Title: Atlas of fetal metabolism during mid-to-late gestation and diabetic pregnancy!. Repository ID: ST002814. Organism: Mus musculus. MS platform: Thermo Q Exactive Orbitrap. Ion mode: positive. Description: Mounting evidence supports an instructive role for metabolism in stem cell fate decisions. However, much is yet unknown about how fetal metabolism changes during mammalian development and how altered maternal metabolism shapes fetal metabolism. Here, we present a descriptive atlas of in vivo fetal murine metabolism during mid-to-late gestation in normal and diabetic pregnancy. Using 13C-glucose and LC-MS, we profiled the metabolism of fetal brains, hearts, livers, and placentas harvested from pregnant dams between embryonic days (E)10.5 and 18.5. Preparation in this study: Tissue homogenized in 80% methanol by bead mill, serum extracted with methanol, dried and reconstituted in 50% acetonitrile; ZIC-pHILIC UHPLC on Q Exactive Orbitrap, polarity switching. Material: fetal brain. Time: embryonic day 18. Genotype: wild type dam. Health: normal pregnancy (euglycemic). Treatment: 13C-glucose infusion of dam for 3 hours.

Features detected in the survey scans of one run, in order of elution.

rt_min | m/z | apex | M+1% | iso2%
18.01 | 313.9329 | 5.3e3 | - | -
18.01 | 260.8818 | 4.8e3 | - | -
18.01 | 306.8581 | 4.7e3 | - | -
18.07 | 209.0686 | 7.6e4 | 8 | 8
18.07 | 184.9198 | 5.5e4 | - | -
18.07 | 212.0130 | 4.7e4 | - | -
18.07 | 136.9461 | 2.6e4 | - | -
18.07 | 289.9334 | 1.8e4 | - | -
18.07 | 219.9292 | 1.5e4 | - | -
18.07 | 356.8890 | 1.2e4 | - | -
18.07 | 234.9223 | 1.1e4 | - | -
18.07 | 158.9218 | 1.1e4 | - | -
18.07 | 290.9174 | 9.7e3 | - | -
18.07 | 212.9406 | 8.3e3 | - | -
18.07 | 218.0419 | 8.2e3 | - | -
18.07 | 454.8119 | 7.8e3 | - | -
18.07 | 308.8812 | 6.3e3 | - | -
18.07 | 350.8474 | 5.9e3 | - | -
18.07 | 152.9235 | 5.2e3 | - | -
18.07 | 322.9015 | 4.5e3 | - | -
18.07 | 138.9438 | 4.5e3 | - | -
18.07 | 200.1642 | 4.4e3 | - | -
18.07 | 171.0533 | 4.3e3 | - | -
18.13 | 202.9177 | 3.3e4 | 15 | 23
18.13 | 178.9028 | 2.8e4 | - | -
18.13 | 242.9099 | 1.4e4 | - | -
18.13 | 250.8910 | 1.3e4 | - | -
18.13 | 284.8667 | 1.2e4 | - | -
18.13 | 378.8724 | 9.6e3 | - | -
18.13 | 180.9039 | 8.5e3 | - | -
18.13 | 312.8910 | 7.2e3 | - | -
18.13 | 276.8859 | 4.6e3 | - | -
18.13 | 200.2009 | 4.2e3 | - | -
18.13 | 116.1072 | 3.6e3 | - | -
18.13 | 394.8733 | 3.6e3 | - | -
18.19 | 218.8953 | 2.9e4 | - | -
18.19 | 312.8993 | 1.1e4 | - | -
18.19 | 367.9106 | 7.6e3 | - | -
18.25 | 212.0521 | 1.1e4 | - | -
18.25 | 390.8764 | 9.6e3 | - | -
18.25 | 434.8671 | 9.5e3 | - | -
18.25 | 438.8382 | 8.5e3 | - | -
18.25 | 112.0508 | 3.9e3 | - | -
18.31 | 212.1369 | 1.1e4 | - | -
18.31 | 164.9298 | 1.1e4 | - | -
18.31 | 400.8807 | 5.0e3 | - | -
18.31 | 258.1562 | 4.4e3 | - | -
18.31 | 91.0540 | 3.4e3 | - | -
18.38 | 168.9458 | 3.8e4 | - | -
18.38 | 188.9413 | 6.4e3 | - | -
18.38 | 100.0397 | 4.0e3 | - | -
18.43 | 212.0101 | 2.9e4 | - | -
18.43 | 206.9434 | 7.4e3 | - | -
18.43 | 240.1703 | 4.8e3 | - | -
18.43 | 370.2326 | 3.8e3 | - | -
18.49 | 162.0704 | 1.1e4 | - | -
18.49 | 184.9611 | 6.8e3 | - | -
18.55 | 128.9535 | 8.2e4 | - | -
18.55 | 212.0158 | 2.3e4 | - | -
18.55 | 218.9482 | 1.9e4 | - | -
18.55 | 422.8630 | 9.2e3 | - | -
18.55 | 296.9172 | 5.2e3 | - | -
18.55 | 217.0066 | 3.7e3 | - | -
18.55 | 223.0500 | 3.7e3 | - | -
18.61 | 206.1023 | 4.2e3 | - | -
18.61 | 112.0759 | 3.8e3 | - | -
18.67 | 180.9638 | 5.7e3 | - | -
18.67 | 188.0917 | 4.5e3 | - | -
18.67 | 298.9212 | 3.7e3 | - | -
18.67 | 232.1178 | 3.5e3 | - | -
18.73 | 143.0394 | 1.4e5 | 5 | -
18.73 | 212.0907 | 7.4e4 | - | -
18.73 | 212.1273 | 4.9e4 | - | -
18.73 | 186.9438 | 4.0e4 | 13 | -
18.73 | 140.9713 | 2.4e4 | - | -
18.73 | 142.9479 | 2.0e4 | - | -
18.73 | 226.9360 | 1.4e4 | - | -
18.73 | 175.1188 | 1.0e4 | - | -
18.73 | 362.8969 | 9.2e3 | - | -
18.73 | 250.9329 | 4.9e3 | - | -
18.73 | 220.1772 | 3.9e3 | - | -
18.73 | 288.1951 | 3.9e3 | - | -
18.73 | 340.0402 | 3.8e3 | - | -
18.73 | 421.3211 | 3.7e3 | - | -
18.78 | 171.1489 | 2.0e5 | - | -
18.78 | 212.0600 | 4.6e4 | - | -
18.78 | 180.0442 | 3.2e4 | - | -
18.78 | 166.0642 | 2.1e4 | - | -
18.78 | 321.9120 | 6.6e3 | - | -
18.78 | 292.9075 | 5.8e3 | - | -
18.78 | 299.9557 | 4.7e3 | - | -
18.78 | 187.0962 | 4.6e3 | - | -
18.78 | 198.1121 | 4.4e3 | - | -
18.78 | 215.1573 | 4.3e3 | - | -
18.78 | 340.0280 | 4.2e3 | - | -
18.78 | 204.1594 | 4.1e3 | - | -
18.78 | 216.1594 | 3.5e3 | - | -
18.84 | 202.9214 | 3.9e4 | - | -
18.84 | 212.1320 | 2.8e4 | - | -
18.84 | 296.9254 | 2.2e4 | - | -
18.84 | 228.9504 | 9.4e3 | - | -
18.84 | 212.1151 | 8.2e3 | - | -
18.84 | 234.9174 | 7.2e3 | - | -
18.84 | 275.9774 | 5.9e3 | - | -
18.84 | 306.9277 | 5.5e3 | - | -
18.84 | 129.0658 | 5.1e3 | - | -
18.84 | 330.2014 | 4.6e3 | - | -
18.84 | 274.9355 | 4.1e3 | - | -
18.84 | 458.8846 | 3.9e3 | - | -
18.84 | 239.9319 | 3.8e3 | - | -
18.90 | 406.8865 | 6.6e3 | - | -
18.90 | 538.8383 | 6.0e3 | - | -
18.90 | 150.0265 | 4.0e3 | - | -
18.90 | 286.2007 | 3.5e3 | - | -
19.02 | 118.1003 | 6.2e3 | - | -
19.02 | 89.0714 | 5.9e3 | - | -
19.02 | 225.1226 | 4.0e3 | - | -
19.08 | 268.8928 | 1.2e4 | - | -
19.08 | 223.9539 | 5.2e3 | - | -
19.08 | 143.0701 | 3.7e3 | - | -
19.14 | 212.1781 | 4.2e4 | - | -
19.14 | 212.1084 | 1.2e4 | - | -
19.14 | 419.8916 | 4.6e3 | - | -
19.14 | 161.9986 | 4.0e3 | - | -
19.20 | 203.0525 | 4.6e3 | - | -
19.20 | 104.0826 | 3.9e3 | - | -
19.26 | 199.0140 | 5.0e3 | - | -
19.26 | 113.0712 | 4.1e3 | - | -
19.26 | 216.1229 | 4.0e3 | - | -
19.32 | 202.0683 | 1.1e4 | - | -
19.32 | 239.1485 | 4.1e3 | - | -
19.32 | 536.8619 | 3.5e3 | - | -
19.38 | 220.9249 | 5.5e3 | - | -
19.38 | 319.9289 | 5.3e3 | - | -
19.38 | 215.0760 | 4.2e3 | - | -
19.38 | 161.0499 | 4.2e3 | - | -
19.38 | 340.0279 | 4.0e3 | - | -
19.38 | 214.9389 | 3.5e3 | - | -
19.50 | 212.0630 | 4.1e4 | - | -
19.50 | 212.1306 | 3.9e4 | - | -
19.50 | 212.0548 | 8.8e3 | - | -
19.50 | 217.9495 | 7.1e3 | - | -
19.50 | 384.9044 | 6.6e3 | - | -
19.50 | 121.9731 | 5.2e3 | - | -
19.50 | 235.9773 | 5.0e3 | - | -
19.50 | 226.0974 | 3.9e3 | - | -
19.50 | 116.1072 | 3.7e3 | - | -
19.55 | 437.8977 | 6.9e3 | - | -
19.55 | 258.9280 | 4.4e3 | - | -
19.55 | 160.1079 | 4.2e3 | - | -
19.55 | 355.9456 | 3.9e3 | - | -
19.55 | 200.1642 | 3.5e3 | - | -
19.61 | 212.1750 | 4.8e4 | - | -
19.61 | 172.1694 | 3.5e3 | - | -
19.67 | 212.0779 | 8.7e3 | - | -
19.67 | 212.0695 | 8.0e3 | - | -
19.67 | 185.1535 | 3.6e3 | - | -
19.73 | 262.9376 | 6.8e3 | - | -
19.73 | 260.9116 | 5.5e3 | - | -
19.73 | 171.0530 | 4.4e3 | - | -
19.73 | 161.9985 | 3.9e3 | - | -
19.73 | 118.0820 | 3.9e3 | - | -
19.79 | 72.0814 | 9.0e3 | - | -
19.79 | 112.0507 | 4.4e3 | - | -
19.79 | 286.2007 | 4.0e3 | - | -
19.85 | 198.9615 | 7.0e3 | - | -
19.85 | 352.9370 | 4.8e3 | - | -
19.85 | 161.0919 | 3.7e3 | - | -
19.85 | 232.1176 | 3.5e3 | - | -
19.91 | 297.9594 | 3.2e4 | - | -
19.91 | 203.9555 | 3.0e4 | - | -
19.91 | 340.9149 | 1.8e4 | - | -
19.91 | 203.0062 | 9.2e3 | - | -
19.91 | 405.1986 | 5.5e3 | - | -
19.91 | 185.1169 | 5.2e3 | - | -
19.91 | 177.0545 | 5.2e3 | - | -
19.91 | 419.8914 | 4.4e3 | - | -
19.91 | 160.1078 | 4.4e3 | - | -
19.91 | 225.1225 | 4.2e3 | - | -
19.91 | 334.9603 | 4.1e3 | - | -
19.91 | 356.8893 | 4.1e3 | - | -
19.91 | 348.9776 | 4.1e3 | - | -
19.97 | 297.9475 | 4.5e3 | - | -
19.97 | 200.2008 | 3.7e3 | - | -
20.03 | 177.9934 | 7.0e3 | - | -
20.03 | 206.1022 | 4.4e3 | - | -
20.03 | 243.1372 | 3.8e3 | - | -
20.03 | 171.1203 | 3.5e3 | - | -
20.03 | 103.0869 | 3.4e3 | - | -
20.09 | 235.1170 | 6.1e3 | - | -
20.09 | 285.1993 | 4.0e3 | - | -
20.14 | 212.1780 | 5.4e4 | - | -
20.14 | 257.9668 | 7.1e3 | - | -
20.14 | 218.9839 | 6.7e3 | - | -
20.14 | 259.9622 | 6.7e3 | - | -
20.14 | 223.9798 | 5.5e3 | - | -
20.14 | 157.0857 | 5.1e3 | - | -
20.14 | 143.0107 | 4.5e3 | - | -
20.14 | 186.0452 | 3.9e3 | - | -
20.14 | 174.1487 | 3.8e3 | - | -
20.14 | 239.1485 | 3.6e3 | - | -
20.14 | 205.1181 | 3.4e3 | - | -
20.20 | 219.9825 | 3.6e4 | - | -
20.20 | 89.1078 | 3.6e4 | - | -
20.20 | 76.0399 | 2.5e4 | - | -
20.20 | 379.8987 | 4.3e3 | - | -
20.20 | 187.1075 | 3.7e3 | - | -
20.20 | 127.0753 | 3.4e3 | - | -
20.26 | 415.9152 | 4.8e3 | - | -
20.26 | 201.9727 | 4.3e3 | - | -
20.26 | 338.8935 | 3.7e3 | - | -
20.32 | 198.0007 | 3.8e4 | - | -
20.44 | 212.1213 | 7.0e3 | - | -
20.49 | 254.0629 | 4.2e3 | - | -
20.49 | 328.9775 | 3.7e3 | - | -
20.55 | 133.0971 | 6.1e3 | - | -
20.55 | 118.0728 | 5.3e3 | - | -
20.55 | 150.0264 | 3.7e3 | - | -
20.55 | 239.9318 | 3.5e3 | - | -
20.62 | 212.0622 | 4.7e4 | - | -
20.62 | 165.0672 | 1.4e4 | - | -
20.62 | 171.0886 | 5.1e3 | - | -
20.67 | 142.0054 | 2.3e4 | - | -
20.67 | 325.9598 | 9.1e3 | - | -
20.67 | 171.1720 | 6.3e3 | - | -
20.67 | 104.0991 | 4.5e3 | - | -
20.67 | 336.9519 | 4.2e3 | - | -
20.67 | 189.1228 | 3.9e3 | - | -
20.73 | 273.9594 | 6.1e4 | - | -
20.73 | 212.0153 | 4.1e4 | - | -
20.73 | 178.9685 | 1.4e4 | - | -
20.73 | 341.9370 | 5.8e3 | - | -
20.73 | 275.9560 | 4.8e3 | - | -
20.79 | 216.0476 | 1.3e4 | - | -
20.79 | 256.9752 | 3.6e3 | - | -
20.85 | 359.9211 | 8.8e3 | - | -
20.85 | 260.9426 | 6.3e3 | - | -
20.85 | 100.0396 | 4.1e3 | - | -
20.85 | 123.1168 | 3.4e3 | - | -
20.91 | 212.0588 | 4.5e4 | 8 | -
20.91 | 379.8984 | 4.0e3 | - | -
20.96 | 163.0292 | 2.0e4 | - | -
20.96 | 277.9569 | 1.4e4 | - | -
20.96 | 222.9458 | 9.0e3 | - | -
20.96 | 140.0210 | 7.7e3 | - | -
20.96 | 118.0057 | 6.4e3 | - | -
20.96 | 313.9541 | 6.0e3 | - | -
20.96 | 370.2326 | 3.7e3 | - | -
21.02 | 233.9672 | 2.0e4 | - | -
21.02 | 437.9240 | 7.9e3 | - | -
21.02 | 165.0703 | 6.8e3 | - | -
21.02 | 143.0701 | 4.4e3 | - | -
21.02 | 313.9825 | 4.3e3 | - | -
21.02 | 117.1388 | 4.1e3 | - | -
21.02 | 112.0507 | 3.7e3 | - | -
21.08 | 145.0187 | 2.0e4 | - | -
21.08 | 419.9142 | 1.0e4 | - | -
21.08 | 143.0483 | 7.6e3 | - | -
21.08 | 155.9900 | 7.2e3 | - | -
21.08 | 240.0476 | 7.1e3 | - | -
21.08 | 82.0143 | 5.7e3 | - | -
21.08 | 334.9602 | 3.4e3 | - | -
21.14 | 274.9434 | 1.9e4 | - | -
21.14 | 294.0245 | 8.9e3 | - | -
21.14 | 304.9860 | 5.7e3 | - | -
21.14 | 198.0164 | 5.3e3 | - | -
21.14 | 308.9988 | 3.7e3 | - | -
21.14 | 161.9985 | 3.4e3 | - | -
21.19 | 197.0167 | 9.7e4 | - | -
21.19 | 156.0025 | 1.4e4 | - | -
21.19 | 187.1075 | 3.5e3 | - | -
21.25 | 119.0397 | 1.3e5 | - | -
21.25 | 141.0507 | 5.0e4 | - | -
21.25 | 174.0007 | 3.3e4 | - | -
21.25 | 188.1754 | 2.2e4 | - | -
21.25 | 300.9225 | 1.3e4 | - | -
21.25 | 260.9969 | 1.2e4 | - | -
21.25 | 274.9588 | 7.7e3 | - | -
21.25 | 118.0524 | 5.9e3 | - | -
21.25 | 129.0910 | 4.8e3 | - | -
21.31 | 274.9933 | 3.2e4 | - | -
21.31 | 247.9825 | 1.8e4 | - | -
21.31 | 120.0237 | 1.6e4 | - | -
21.31 | 453.9019 | 1.1e4 | - | -
21.31 | 180.0026 | 9.3e3 | - | -
21.31 | 188.0240 | 5.2e3 | - | -
21.31 | 225.0198 | 5.0e3 | - | -
21.37 | 138.0704 | 6.4e3 | - | -
21.37 | 201.9726 | 4.1e3 | - | -
21.43 | 212.1794 | 2.9e4 | - | -
21.43 | 215.9732 | 1.6e4 | - | -
21.43 | 335.9062 | 5.8e3 | - | -
21.43 | 118.0820 | 3.5e3 | - | -
21.49 | 281.9699 | 6.3e3 | - | -
21.49 | 217.0065 | 6.2e3 | - | -
21.49 | 223.0501 | 5.4e3 | - | -
21.49 | 340.0278 | 4.1e3 | - | -
21.54 | 360.9014 | 4.9e3 | - | -
21.54 | 113.0711 | 4.0e3 | - | -
21.54 | 112.0759 | 3.9e3 | - | -
21.54 | 200.2009 | 3.8e3 | - | -
21.60 | 117.0912 | 3.4e3 | - | -
21.66 | 212.0630 | 4.0e4 | - | -
21.66 | 179.0274 | 6.2e3 | - | -
21.66 | 99.0556 | 3.6e3 | - | -
21.71 | 219.9708 | 9.1e3 | - | -
21.71 | 375.9244 | 8.0e3 | - | -
21.71 | 212.9853 | 5.1e3 | - | -
21.71 | 188.0916 | 4.0e3 | - | -
21.71 | 256.9751 | 3.6e3 | - | -
21.77 | 212.0150 | 4.1e4 | - | -
21.77 | 337.9397 | 8.7e3 | - | -
21.77 | 251.9928 | 6.7e3 | - | -
21.77 | 282.9245 | 6.6e3 | - | -
21.77 | 164.1280 | 3.5e3 | - | -
21.83 | 139.0292 | 1.2e4 | - | -
21.83 | 240.9975 | 8.5e3 | - | -
21.83 | 171.0528 | 3.6e3 | - | -
21.83 | 84.0813 | 3.4e3 | - | -
21.89 | 212.1278 | 5.2e4 | 8 | -
21.89 | 212.0114 | 4.6e4 | 7 | -
21.89 | 121.0189 | 2.5e4 | - | -
21.89 | 199.9958 | 2.2e4 | - | -
21.89 | 95.0399 | 1.5e4 | - | -
21.89 | 196.9667 | 1.3e4 | - | -
21.89 | 168.0435 | 1.1e4 | - | -
21.89 | 212.0720 | 9.6e3 | - | -
21.89 | 196.1176 | 5.1e3 | - | -
21.89 | 137.0808 | 4.6e3 | - | -
22.01 | 271.0897 | 5.1e3 | - | -
22.01 | 316.9902 | 3.4e3 | - | -
22.07 | 195.9826 | 3.8e4 | - | -
22.07 | 245.0194 | 9.4e3 | - | -
22.07 | 308.9989 | 4.7e3 | - | -
22.13 | 250.9937 | 4.9e4 | - | -
22.13 | 269.0039 | 1.9e4 | - | -
22.13 | 124.0412 | 1.1e4 | - | -
22.13 | 212.0691 | 6.5e3 | - | -
22.13 | 445.0541 | 4.4e3 | - | -
22.13 | 428.2740 | 3.6e3 | - | -
22.13 | 206.1387 | 3.5e3 | - | -
22.13 | 180.9638 | 3.5e3 | - | -
22.18 | 157.0283 | 1.3e4 | - | -
22.18 | 212.0494 | 1.1e4 | - | -
22.18 | 162.0451 | 1.1e4 | - | -
22.18 | 203.9932 | 1.0e4 | - | -
22.18 | 174.0131 | 8.8e3 | - | -
22.18 | 212.1202 | 6.7e3 | - | -
22.18 | 263.9600 | 6.2e3 | - | -
22.18 | 118.1004 | 5.3e3 | - | -
22.18 | 191.0272 | 5.0e3 | - | -
22.18 | 186.0358 | 4.1e3 | - | -
22.18 | 169.0857 | 4.0e3 | - | -
22.18 | 299.3047 | 3.7e3 | - | -
22.24 | 212.1116 | 9.1e3 | - | -
22.24 | 278.9274 | 5.0e3 | - | -
22.30 | 212.1792 | 3.4e4 | - | -
22.30 | 251.9776 | 2.6e4 | - | -
22.30 | 199.9798 | 1.2e4 | - | -
22.30 | 282.9724 | 8.6e3 | - | -
22.30 | 164.0245 | 6.5e3 | - | -
22.30 | 183.0977 | 5.4e3 | - | -
22.30 | 125.0194 | 5.1e3 | - | -
22.30 | 143.0107 | 4.0e3 | - | -
22.36 | 198.0969 | 1.7e4 | - | -
22.36 | 212.1372 | 1.4e4 | - | -
22.36 | 155.9816 | 5.2e3 | - | -
22.36 | 84.0449 | 4.2e3 | - | -
22.36 | 112.0759 | 3.9e3 | - | -
22.36 | 206.1022 | 3.8e3 | - | -
22.41 | 135.0666 | 3.8e4 | - | -
22.41 | 173.0167 | 3.7e4 | - | -
22.41 | 403.9368 | 1.1e4 | - | -
22.41 | 277.9697 | 4.8e3 | - | -
22.41 | 379.8984 | 3.8e3 | - | -
22.41 | 177.0857 | 3.4e3 | - | -
22.47 | 195.9770 | 1.0e4 | - | -
22.47 | 159.0075 | 8.1e3 | - | -
22.47 | 143.0302 | 6.8e3 | - | -
22.47 | 178.9927 | 5.9e3 | - | -
22.47 | 171.0884 | 5.1e3 | - | -
22.53 | 212.0594 | 5.2e4 | - | -
22.53 | 196.0392 | 5.7e3 | - | -
22.53 | 103.1233 | 3.7e3 | - | -
22.59 | 139.0177 | 1.5e5 | - | -
22.59 | 166.0460 | 7.6e4 | 12 | -
22.59 | 182.0234 | 6.5e4 | 6 | -
22.59 | 97.9917 | 4.8e4 | - | -
22.59 | 197.0086 | 1.9e4 | - | -
22.59 | 140.9969 | 1.8e4 | - | -
22.59 | 125.0379 | 1.2e4 | - | -
22.59 | 180.0616 | 7.9e3 | - | -
22.59 | 116.0021 | 7.6e3 | - | -
22.59 | 223.9857 | 7.2e3 | - | -
22.59 | 100.0247 | 6.6e3 | - | -
22.59 | 142.0517 | 5.9e3 | - | -
22.59 | 224.0754 | 4.8e3 | - | -
22.59 | 162.9978 | 4.6e3 | - | -
22.65 | 212.1763 | 6.3e4 | - | -
22.65 | 137.9837 | 5.1e4 | - | -
